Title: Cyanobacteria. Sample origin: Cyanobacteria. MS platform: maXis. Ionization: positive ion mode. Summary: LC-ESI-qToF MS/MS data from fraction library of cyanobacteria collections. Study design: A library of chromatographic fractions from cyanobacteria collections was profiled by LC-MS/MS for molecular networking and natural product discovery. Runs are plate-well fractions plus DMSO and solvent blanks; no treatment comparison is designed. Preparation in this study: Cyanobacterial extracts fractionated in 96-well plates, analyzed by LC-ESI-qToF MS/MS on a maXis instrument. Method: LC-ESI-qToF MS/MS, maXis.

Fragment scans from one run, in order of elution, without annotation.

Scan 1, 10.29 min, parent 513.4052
226.951/0.07|242.931/0.13
270.310/0.05|301.837/0.05
303.329/0.06|307.988/0.06
311.944/0.06|374.869/0.09
413.268/0.06|420.901/0.06
455.793/0.06|510.349/0.11
510.582/0.13|511.281/0.05
511.323/0.08|511.558/0.11
511.844/0.05|513.411/1.00

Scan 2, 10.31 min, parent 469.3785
179.077/0.04|207.764/0.04
227.129/0.04|252.951/0.04
265.963/0.04|295.275/0.05
336.925/0.06|352.806/0.04
372.687/0.04|391.284/0.05
393.294/0.04|400.307/0.04
413.786/0.04|459.164/0.04
466.536/1.00|466.815/0.06
467.538/0.75|467.810/0.04

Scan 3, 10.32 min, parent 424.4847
125.095/0.34|156.957/0.35
160.001/0.33|188.138/0.44
200.203/0.44|260.891/0.33
297.225/0.36|310.873/0.32
339.301/0.33|385.173/0.31
393.882/0.40|405.376/0.30
421.261/0.34|422.274/0.28
424.484/1.00

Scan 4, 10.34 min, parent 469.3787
113.134/0.06|154.050/0.06
192.945/0.05|231.214/0.06
242.278/0.06|288.103/0.05
292.685/0.06|334.818/0.07
336.973/0.05|390.008/0.06
400.219/0.05|433.447/0.07
464.412/0.05|464.819/0.06
466.534/1.00|467.310/0.09
467.380/0.07|467.536/0.63

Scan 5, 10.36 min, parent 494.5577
119.087/0.02|158.937/0.02
158.963/0.03|226.953/0.05
242.286/0.02|270.317/0.02
274.933/0.02|280.325/0.02
362.923/0.03|367.388/0.02
370.231/0.02|382.965/0.02
436.190/0.02|471.978/0.02
477.455/0.02|492.445/0.02
492.548/0.02|494.565/1.00

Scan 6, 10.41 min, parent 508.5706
142.938/0.52|209.771/0.76
226.952/0.95|226.985/0.57
256.264/0.57|257.300/0.59
268.303/0.56|284.295/0.51
297.025/0.52|371.157/0.94
421.330/0.70|443.846/0.54
445.803/0.52|447.351/0.51
462.741/0.62|474.819/0.57
505.335/1.00|506.570/0.78

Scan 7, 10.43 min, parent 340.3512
64.059/0.29|109.102/0.21
111.082/0.21|137.139/0.24
177.170/0.23|191.786/0.20
198.181/0.20|203.060/0.23
214.213/0.21|217.944/0.20
219.209/0.20|226.218/0.21
233.232/0.27|248.235/0.21
296.957/0.25|298.317/0.20
321.315/0.48|338.345/1.00

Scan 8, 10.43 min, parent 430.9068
115.029/0.06|158.966/0.24
167.140/0.07|184.892/0.07
226.950/1.00|227.960/0.08
295.084/0.07|298.179/0.06
320.876/0.06|362.920/0.07
373.156/0.09|388.846/0.06
391.278/0.07|397.235/0.07
428.374/0.06|428.724/0.07
429.330/0.06|429.376/0.06

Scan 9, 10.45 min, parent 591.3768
106.947/0.04|184.890/0.06
199.100/0.04|253.150/0.04
286.147/0.04|352.863/0.04
411.805/0.04|419.227/0.04
453.785/0.04|456.840/0.05
479.261/0.05|481.276/0.04
524.824/0.05|549.092/0.04
589.409/0.08|589.420/0.06
589.520/0.04|591.386/1.00

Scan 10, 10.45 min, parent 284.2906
89.084/0.04|114.091/0.05
116.968/0.03|184.895/0.04
191.172/0.03|217.858/0.05
241.894/0.04|282.175/0.04
284.294/1.00

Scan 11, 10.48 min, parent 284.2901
97.101/0.74|98.094/0.85
127.146/0.72|135.054/0.66
166.172/0.82|166.847/0.87
175.204/0.80|183.210/0.75
189.075/0.92|200.251/0.67
201.243/0.98|217.125/0.92
241.072/0.93|263.889/0.93
268.305/1.00|269.966/0.90
282.164/0.72|282.335/0.72

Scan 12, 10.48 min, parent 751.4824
188.897/0.14|226.950/0.23
237.233/0.13|243.083/0.16
266.892/0.13|311.254/0.16
369.050/0.14|430.932/0.20
495.293/1.00|496.296/0.48
497.295/0.22|578.503/0.16
709.385/0.34|710.390/0.28
711.384/0.36|712.384/0.22
749.504/0.13|749.559/0.14

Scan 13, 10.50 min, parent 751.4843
226.953/0.05|237.229/0.04
238.224/0.03|243.086/0.03
311.258/0.12|495.292/1.00
496.295/0.18|496.574/0.03
497.300/0.09|709.380/0.09
710.388/0.06|711.381/0.07
712.381/0.05|747.564/0.03
747.838/0.03|748.491/0.03
749.490/0.03|749.516/0.05

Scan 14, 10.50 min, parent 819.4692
226.951/0.23|280.903/0.11
301.177/0.12|313.341/0.09
362.926/0.18|495.289/0.36
496.294/0.19|496.663/0.07
497.364/0.07|747.879/0.07
751.176/0.11|751.492/1.00
752.497/0.17|753.499/0.14
753.616/0.07|773.466/0.10
816.365/0.07|816.558/0.09

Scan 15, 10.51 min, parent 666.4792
130.031/0.26|158.960/0.61
216.931/0.28|219.121/0.26
226.949/1.00|284.268/0.37
328.190/0.27|362.930/0.37
374.226/0.30|380.175/0.30
430.916/0.63|463.868/0.27
498.897/0.43|502.887/0.30
574.623/0.32|600.962/0.26
611.483/0.27|664.370/0.32

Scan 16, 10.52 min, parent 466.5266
133.088/0.03|158.965/0.02
197.967/0.02|209.152/0.02
213.779/0.02|226.956/0.02
227.958/0.02|242.290/0.06
259.850/0.02|314.822/0.03
320.113/0.03|354.798/0.03
367.148/0.02|405.219/0.02
460.154/0.03|463.790/0.03
464.231/0.02|466.533/1.00

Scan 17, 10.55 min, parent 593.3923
167.065/0.07|184.888/0.05
211.060/0.07|213.079/0.09
214.094/0.06|226.949/0.10
252.880/0.06|365.201/0.05
367.130/0.05|388.850/0.13
421.249/0.05|439.204/0.05
481.270/0.06|482.276/0.06
524.827/0.09|590.399/0.11
590.792/0.05|591.385/1.00

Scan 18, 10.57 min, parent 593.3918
142.938/0.03|184.890/0.04
213.072/0.10|214.083/0.03
226.950/0.04|305.168/0.03
388.854/0.03|456.837/0.04
479.269/0.03|495.359/0.03
518.783/0.03|524.824/0.05
533.374/0.04|589.432/0.03
590.427/0.03|591.386/0.51
591.493/0.03|593.400/1.00

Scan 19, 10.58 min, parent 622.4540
184.897/0.59|244.171/0.65
254.272/0.47|340.361/1.00
356.352/0.48|367.918/0.64
430.919/0.61|468.275/0.51
498.887/0.54|505.456/0.58
536.848/0.47|587.315/0.49
591.635/0.47|603.482/0.48
617.674/0.60|618.704/0.47
619.443/0.78|619.679/0.49

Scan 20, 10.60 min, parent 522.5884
142.936/0.16|149.094/0.11
150.104/0.10|181.117/0.11
184.888/0.19|227.961/0.11
242.086/0.11|250.146/0.29
270.316/0.17|278.141/0.19
279.144/0.15|303.048/0.12
388.851/0.15|389.855/0.10
408.274/0.14|519.458/0.12
520.404/1.00|520.584/0.29

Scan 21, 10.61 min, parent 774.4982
260.171/0.29|277.108/0.58
288.155/0.36|295.118/0.71
297.132/0.29|306.165/0.57
316.150/0.30|334.164/0.41
519.291/0.40|602.373/0.68
605.334/0.28|656.413/0.28
662.392/0.28|712.477/0.39
713.480/0.28|714.490/0.78
715.495/0.64|772.500/1.00

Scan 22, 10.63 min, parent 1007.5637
305.249/0.02|324.168/0.02
359.911/0.02|527.314/0.02
626.715/0.03|939.594/1.00
940.600/0.64|940.946/0.02
941.597/0.22|942.604/0.03
943.601/0.03|1004.716/0.02
1004.775/0.02

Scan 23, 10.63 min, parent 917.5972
163.114/0.16|219.173/0.16
415.175/0.86|416.177/0.25
471.236/0.65|472.245/0.20
527.299/0.71|528.302/0.46
563.225/0.20|583.367/0.14
637.306/0.13|675.353/0.15
693.359/0.60|694.364/0.19
731.416/0.18|749.423/1.00
750.429/0.30|805.485/0.26

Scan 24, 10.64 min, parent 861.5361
163.111/0.43|219.173/0.29
320.865/0.35|331.179/0.35
415.178/0.66|471.240/0.64
472.238/0.53|527.299/1.00
528.303/0.55|582.254/0.30
619.295/0.35|637.288/0.51
693.366/0.66|732.411/0.45
749.422/0.89|750.418/0.32
787.474/0.30|858.525/0.35

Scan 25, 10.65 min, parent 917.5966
259.167/0.23|415.173/1.00
416.174/0.31|471.235/0.82
472.237/0.44|527.299/0.82
528.299/0.30|563.238/0.36
583.363/0.25|619.284/0.25
637.302/0.25|675.356/0.24
693.363/0.39|694.363/0.34
749.422/0.94|750.429/0.61
805.492/0.42|807.488/0.21

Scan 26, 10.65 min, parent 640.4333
150.970/0.08|184.894/0.07
200.949/0.09|226.959/0.08
227.954/0.08|265.080/0.07
270.987/0.11|283.268/0.18
311.301/0.14|397.297/0.07
430.927/0.12|451.215/0.07
507.126/0.08|573.377/0.09
637.233/0.07|637.477/0.08
638.594/0.14|640.441/1.00

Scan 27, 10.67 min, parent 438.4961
184.895/0.46|195.122/0.55
214.250/1.00|229.948/0.47
256.872/0.54|296.323/0.46
322.854/0.56|326.836/0.54
333.672/0.49|371.161/0.49
373.167/0.53|383.246/0.66
399.204/0.54|401.745/0.61
402.680/0.51|433.418/0.53
436.373/0.53|436.498/0.84

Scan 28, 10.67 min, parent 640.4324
226.957/0.57|228.021/0.67
232.906/0.56|255.229/0.54
283.268/0.55|311.304/0.63
312.303/0.74|371.160/0.66
372.991/0.55|404.819/0.56
497.306/0.63|554.848/0.61
606.375/0.63|619.715/0.52
637.891/0.61|638.466/0.91
638.604/1.00|638.750/0.54

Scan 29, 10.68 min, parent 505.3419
71.986/0.31|184.893/1.00
187.069/0.38|227.048/0.33
256.258/0.36|277.975/0.40
314.074/0.43|320.864/0.62
325.822/0.39|330.317/0.32
362.935/0.39|388.847/0.33
396.430/0.34|429.140/0.43
447.905/0.34|488.759/0.43
503.342/0.36|503.409/0.37

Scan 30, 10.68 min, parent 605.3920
133.067/0.08|151.078/0.08
174.086/0.08|179.066/0.07
225.074/0.11|248.831/0.10
288.921/0.08|297.146/0.08
389.843/0.08|434.264/0.09
453.280/0.08|493.281/0.21
494.292/0.07|545.400/0.08
600.435/0.08|602.490/0.11
603.409/0.24|605.399/1.00

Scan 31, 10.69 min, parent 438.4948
105.070/0.42|177.088/0.46
184.889/0.53|186.221/0.53
211.065/0.61|214.243/0.55
226.953/0.45|242.294/1.00
253.274/0.59|282.824/0.54
300.783/0.47|322.880/0.46
370.286/0.49|396.954/0.54
401.108/0.46|436.200/0.64
436.351/0.57|436.395/0.52

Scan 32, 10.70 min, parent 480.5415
143.023/0.70|167.040/1.00
172.115/0.70|174.896/0.72
184.895/0.67|219.168/0.81
226.953/0.69|228.268/0.69
242.288/0.70|257.287/0.81
258.268/0.72|317.137/0.74
335.146/0.67|339.199/0.83
441.293/0.76|447.095/0.70
477.113/0.69|478.422/0.93

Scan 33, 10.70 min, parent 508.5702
144.134/0.70|191.902/0.51
210.112/0.57|226.957/0.70
256.265/0.75|258.259/0.54
278.025/0.65|280.070/0.54
303.121/0.64|303.974/0.55
334.815/0.52|439.160/0.54
487.260/0.64|488.769/1.00
497.293/0.60|505.342/0.69
505.388/0.74|506.562/0.79

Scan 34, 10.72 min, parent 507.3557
184.903/0.46|226.954/0.65
256.261/0.56|270.318/0.57
323.792/0.45|387.788/0.46
396.240/0.52|405.773/1.00
438.089/0.51|487.273/0.91
487.777/0.56|488.258/0.61
488.777/0.46|490.543/0.46
504.512/0.47|504.809/0.51
505.351/0.85|505.401/0.52

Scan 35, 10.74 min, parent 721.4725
111.120/0.19|129.057/0.20
131.036/0.18|219.208/0.23
226.955/0.38|243.088/0.23
243.945/0.33|303.305/0.18
311.216/0.21|311.253/0.31
467.259/0.78|468.265/0.42
495.293/1.00|496.300/0.39
497.337/0.23|607.336/0.21
651.383/0.23|719.471/0.70

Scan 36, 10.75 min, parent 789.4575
193.136/0.09|226.953/0.11
252.885/0.09|467.263/0.12
469.268/0.08|495.289/0.11
496.297/0.09|514.908/0.08
677.454/0.09|709.512/0.09
721.485/1.00|722.396/0.08
722.489/0.45|723.492/0.24
743.477/0.11|744.473/0.09
787.079/0.08|787.562/0.14

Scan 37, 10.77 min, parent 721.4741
97.030/0.08|163.176/0.08
185.047/0.10|203.053/0.08
226.952/0.09|243.081/0.16
311.260/0.33|312.261/0.19
339.265/0.08|362.930/0.11
458.419/0.09|467.263/1.00
468.271/0.29|495.291/0.98
496.296/0.23|497.296/0.12
559.432/0.10|719.469/0.23

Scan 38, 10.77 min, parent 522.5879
133.035/0.39|158.963/0.34
184.891/1.00|225.074/0.61
252.009/0.36|252.882/0.39
256.257/0.39|281.136/0.36
284.294/0.40|296.309/0.36
320.869/0.54|360.263/0.34
426.453/0.35|435.788/0.41
455.118/0.43|459.330/0.41
520.394/0.46|520.588/0.60

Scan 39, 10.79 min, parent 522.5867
109.102/0.38|184.890/0.82
212.246/0.32|225.073/0.60
270.315/0.45|271.326/0.49
300.162/0.30|320.861/0.50
375.332/0.42|388.849/0.35
409.277/0.32|448.198/0.30
456.841/0.38|490.958/0.32
520.041/0.31|520.389/1.00
520.535/0.47|520.580/0.64

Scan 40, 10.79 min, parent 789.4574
226.950/0.18|312.071/0.08
323.159/0.14|387.243/0.08
441.273/0.17|467.262/0.16
495.289/0.26|686.263/0.09
721.250/0.13|721.488/1.00
722.486/0.59|723.491/0.29
727.522/0.10|728.529/0.11
731.500/0.10|743.459/0.10
757.008/0.08|787.540/0.29

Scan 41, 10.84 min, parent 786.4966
171.116/0.28|193.142/0.27
226.951/1.00|243.945/0.22
305.176/0.32|346.155/0.30
362.919/0.28|364.176/0.22
616.415/0.24|702.896/0.28
721.490/0.91|722.488/0.29
726.493/0.32|726.895/0.23
727.527/0.42|740.453/0.23
783.532/0.39|784.519/0.29

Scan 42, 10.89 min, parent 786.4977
158.968/0.19|226.951/0.38
254.154/0.40|291.159/0.20
300.160/0.40|318.174/0.34
328.151/0.37|346.168/1.00
364.180/0.25|502.254/0.19
614.367/0.18|666.476/0.18
674.385/0.31|675.387/0.21
721.480/0.37|722.498/0.37
726.494/0.48|727.498/0.40

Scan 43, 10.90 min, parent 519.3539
270.320/0.90|296.125/0.57
354.893/0.44|362.917/0.43
386.852/0.52|388.839/0.42
407.238/0.97|408.249/0.44
453.303/0.47|475.411/0.48
478.532/0.46|508.209/0.43
516.360/0.73|516.512/1.00
516.978/0.46|517.333/0.44
517.377/0.64|517.444/0.47

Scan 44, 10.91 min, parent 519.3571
226.946/0.23|265.960/0.17
270.313/0.24|295.117/0.27
407.238/1.00|463.718/0.17
516.362/0.18

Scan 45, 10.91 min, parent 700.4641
158.965/0.49|191.106/0.14
226.953/1.00|227.955/0.14
246.150/0.19|256.133/0.16
274.144/0.30|302.140/0.31
320.150/0.39|362.925/0.23
416.201/0.26|417.212/0.15
430.915/0.56|528.333/0.14
566.889/0.39|588.349/0.22
640.447/0.40|697.501/0.14

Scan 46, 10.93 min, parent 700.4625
158.966/0.17|226.952/0.64
227.949/0.17|228.137/0.17
246.149/0.20|256.130/0.33
274.143/0.39|275.146/0.17
292.157/0.24|302.139/0.34
320.149/0.48|362.930/0.19
416.203/0.37|430.913/1.00
498.901/0.22|528.326/0.49
640.452/0.54|641.458/0.41

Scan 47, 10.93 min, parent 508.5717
158.963/0.52|217.183/0.54
226.953/0.61|236.162/0.61
256.295/1.00|257.261/0.59
257.284/0.53|284.292/0.58
284.342/0.52|285.303/0.53
306.927/0.58|371.154/0.57
397.234/0.52|437.201/0.56
441.306/0.52|492.502/0.53
498.909/0.53|506.564/0.56

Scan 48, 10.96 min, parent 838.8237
158.965/0.18|181.187/0.09
226.952/1.00|227.956/0.10
232.897/0.09|320.861/0.10
362.925/0.23|430.911/0.25
447.333/0.09|498.898/0.17
566.889/0.20|620.814/0.09
634.894/0.13|698.725/0.09
702.868/0.19|703.871/0.11
835.457/0.40|836.456/0.40

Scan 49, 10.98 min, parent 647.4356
151.037/0.40|226.951/0.69
274.208/0.37|346.277/0.38
362.922/0.58|363.963/0.42
365.339/0.48|391.277/0.45
423.193/0.62|444.468/0.43
510.917/0.39|535.316/0.71
548.388/0.41|602.041/0.40
644.489/1.00|645.436/0.54
645.488/0.82|645.543/0.47

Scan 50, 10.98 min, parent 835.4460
90.972/0.13|158.961/0.21
226.950/1.00|246.163/0.13
247.883/0.13|270.981/0.14
294.935/0.31|329.186/0.12
362.925/0.16|430.910/0.20
438.513/0.14|498.900/0.18
566.892/0.28|634.883/0.46
700.480/0.15|702.870/0.34
821.741/0.13|833.614/0.14

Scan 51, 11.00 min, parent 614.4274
140.075/0.56|195.086/0.52
226.949/0.51|242.927/0.58
292.254/0.51|334.131/0.54
375.251/0.52|390.187/0.87
392.194/0.47|416.285/0.50
477.104/0.46|502.313/1.00
571.474/0.58|611.436/0.75
611.929/0.76|612.361/0.63
612.427/0.70|612.620/0.56

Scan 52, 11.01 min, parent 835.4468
158.965/0.16|200.234/0.08
226.954/0.51|243.945/0.09
321.173/0.09|407.230/0.09
430.916/0.14|462.858/0.09
494.566/0.10|495.595/0.09
498.905/0.15|566.888/0.20
634.876/0.13|669.438/0.10
700.476/0.19|702.867/0.13
770.842/0.10|835.456/1.00

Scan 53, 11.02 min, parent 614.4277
144.079/0.10|191.070/0.11
226.951/0.19|228.963/0.11
270.978/0.19|311.944/0.11
316.115/0.14|336.189/0.10
372.174/0.21|388.854/0.12
390.193/0.59|502.311/1.00
503.320/0.40|504.331/0.10
565.575/0.10|611.425/0.41
611.919/0.24|612.416/0.10

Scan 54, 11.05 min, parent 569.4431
158.964/0.58|159.971/0.20
189.010/0.20|226.951/1.00
256.260/0.17|278.164/0.17
294.943/0.21|295.953/0.19
362.930/1.00|369.827/0.21
379.418/0.18|394.273/0.17
412.783/0.20|430.914/0.41
497.236/0.21|530.583/0.17
566.605/0.26|566.845/0.24

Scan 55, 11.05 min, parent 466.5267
147.081/0.75|181.198/0.82
184.976/0.53|226.951/0.72
228.960/0.71|242.282/0.68
243.286/0.50|268.295/0.61
279.124/0.63|388.709/0.50
399.149/0.53|403.335/0.54
421.359/0.57|422.439/0.74
424.126/0.51|463.337/0.71
464.293/0.68|464.526/1.00

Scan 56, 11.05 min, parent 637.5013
150.099/0.10|158.965/0.31
226.950/0.14|311.295/0.08
350.194/0.11|362.925/0.29
363.929/0.08|430.915/0.14
431.918/0.10|458.312/0.11
525.287/0.08|569.456/1.00
570.461/0.23|570.556/0.08
571.471/0.11|612.518/0.09
634.428/0.13|635.450/0.08

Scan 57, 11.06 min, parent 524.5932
270.316/0.04|271.320/0.04
521.370/0.02|522.376/0.04
522.598/1.00

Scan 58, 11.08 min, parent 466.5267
127.154/0.06|158.964/0.08
189.007/0.06|193.070/0.07
226.950/0.06|227.249/0.09
242.283/0.07|353.799/0.07
388.356/0.06|463.384/0.04
464.519/0.09|466.533/1.00

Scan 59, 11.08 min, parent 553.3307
135.112/0.04|230.169/0.04
264.276/0.04|282.330/0.04
306.715/0.03|325.363/0.04
376.370/0.04|441.216/0.09
442.229/0.05|443.232/0.03
489.429/0.03|497.280/1.00
498.281/0.34|499.291/0.06
535.543/0.04|550.581/0.07
550.637/0.12|551.635/0.05

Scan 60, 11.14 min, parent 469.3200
171.103/0.06|243.289/0.06
261.254/0.07|335.193/0.07
363.712/0.08|367.280/0.06
399.857/0.06|464.305/0.07
466.317/0.06|466.485/0.11
466.536/0.54|466.821/0.06
467.323/0.11|467.370/0.07
467.384/0.14|467.537/0.67
467.790/0.15|469.327/1.00

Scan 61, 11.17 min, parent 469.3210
204.991/0.10|226.947/0.15
242.250/0.11|242.279/0.11
299.236/0.10|329.171/0.11
334.069/0.10|338.379/0.11
352.143/0.13|362.970/0.11
404.272/0.11|409.201/0.11
438.798/0.11|449.265/0.13
466.225/0.15|466.535/1.00
467.217/0.10|467.540/0.79

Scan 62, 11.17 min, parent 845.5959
158.958/0.25|226.949/0.51
233.080/0.28|235.106/0.39
261.075/0.78|279.089/1.00
280.090/0.28|297.096/0.55
391.083/0.23|404.316/0.23
498.902/0.24|710.351/0.24
734.485/0.23|735.504/0.30
785.603/0.28|786.597/0.48
841.569/0.28|842.644/0.27

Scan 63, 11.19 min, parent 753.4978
137.132/0.08|185.044/0.14
226.951/0.14|254.086/0.09
293.170/0.09|430.911/0.10
448.903/0.09|495.293/1.00
496.300/0.33|516.249/0.08
709.381/0.13|710.401/0.19
711.383/0.18|712.390/0.14
712.458/0.08|749.506/0.21
750.408/0.10|750.518/0.13

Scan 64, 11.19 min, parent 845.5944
187.079/0.15|233.080/0.33
279.088/1.00|280.093/0.18
297.097/0.30|345.212/0.15
581.375/0.15|585.457/0.17
587.365/0.15|621.456/0.16
673.459/0.21|674.462/0.18
678.436/0.15|734.497/0.20
785.589/0.24|786.590/0.18
842.592/0.19|843.604/0.17

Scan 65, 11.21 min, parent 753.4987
226.949/0.36|237.218/0.10
243.083/0.09|299.201/0.09
311.259/0.18|339.257/0.09
430.862/0.09|488.773/0.09
495.293/1.00|496.293/0.41
685.413/0.10|709.378/0.27
710.389/0.16|711.387/0.20
712.385/0.13|749.520/0.20
750.520/0.21|751.512/0.19

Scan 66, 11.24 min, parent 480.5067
116.109/0.42|226.950/0.37
228.240/0.39|228.966/0.51
256.267/1.00|257.258/0.31
265.214/0.29|265.817/0.31
270.315/0.40|271.080/0.30
279.986/0.33|280.900/0.31
402.904/0.33|411.123/0.36
433.883/0.31|441.273/0.36
452.020/0.29|477.409/0.33

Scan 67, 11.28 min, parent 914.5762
158.965/0.12|226.950/0.22
340.134/0.12|430.915/0.13
439.506/0.16|440.490/0.13
469.322/0.18|495.296/0.28
496.298/0.38|591.274/0.11
650.747/0.11|779.526/1.00
780.525/0.70|781.528/0.11
854.582/0.15|860.601/0.17
912.588/0.15|914.578/0.30

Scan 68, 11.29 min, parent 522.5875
165.009/0.37|201.116/0.51
240.268/0.41|251.165/0.41
260.852/0.41|267.793/0.47
270.314/1.00|271.309/0.41
388.858/0.41|445.231/0.44
480.514/0.97|481.507/0.75
519.361/0.82|519.429/0.53
520.365/0.53|520.392/0.53
520.535/0.72|520.577/0.74

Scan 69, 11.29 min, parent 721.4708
217.908/0.09|226.950/0.18
249.076/0.24|267.090/0.11
268.092/0.11|335.214/0.08
446.879/0.11|447.906/0.11
481.560/0.10|549.330/0.15
550.329/0.09|589.724/0.11
607.348/0.11|608.346/0.16
685.436/0.16|718.489/0.11
719.470/0.27|721.478/1.00

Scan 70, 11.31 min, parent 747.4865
119.088/0.17|127.046/0.17
199.112/0.20|226.952/0.18
297.842/0.22|430.922/0.18
493.273/0.62|494.269/0.23
495.291/1.00|496.297/0.58
521.314/0.18|692.787/0.21
693.331/0.22|705.504/0.21
709.382/0.56|710.381/0.46
745.547/0.43|745.742/0.43

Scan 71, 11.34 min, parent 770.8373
158.968/0.24|214.152/0.10
226.950/1.00|311.253/0.21
362.919/0.34|429.230/0.11
430.915/0.28|497.302/0.10
498.901/0.32|500.880/0.10
566.885/0.13|600.415/0.10
634.872/0.29|634.958/0.11
702.777/0.12|702.880/0.15
727.466/0.16|727.520/0.10

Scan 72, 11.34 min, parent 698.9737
158.964/0.20|226.953/0.67
306.223/0.15|311.288/0.16
362.923/0.14|430.915/0.49
430.964/0.11|459.317/0.15
498.897/0.11|566.887/0.34
591.393/0.13|607.281/0.11
634.879/0.11|669.459/0.11
689.037/0.11|696.040/0.15
696.664/0.15|698.982/1.00

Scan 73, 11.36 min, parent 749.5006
145.053/0.10|158.964/0.15
226.951/0.16|311.265/0.10
453.208/0.13|493.273/0.23
494.275/0.11|495.285/0.23
635.449/0.11|709.376/0.22
710.384/0.13|711.374/0.22
745.544/0.10|746.485/0.10
746.528/0.09|746.837/0.19
747.498/1.00|747.851/0.12

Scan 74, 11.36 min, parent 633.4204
93.890/0.15|158.962/0.67
175.127/0.14|226.951/1.00
231.993/0.16|294.936/0.14
322.239/0.17|362.885/0.15
362.926/0.41|363.928/0.32
409.180/0.25|430.910/0.69
498.901/0.37|521.303/0.43
522.313/0.17|563.517/0.15
569.450/0.21|631.422/0.16
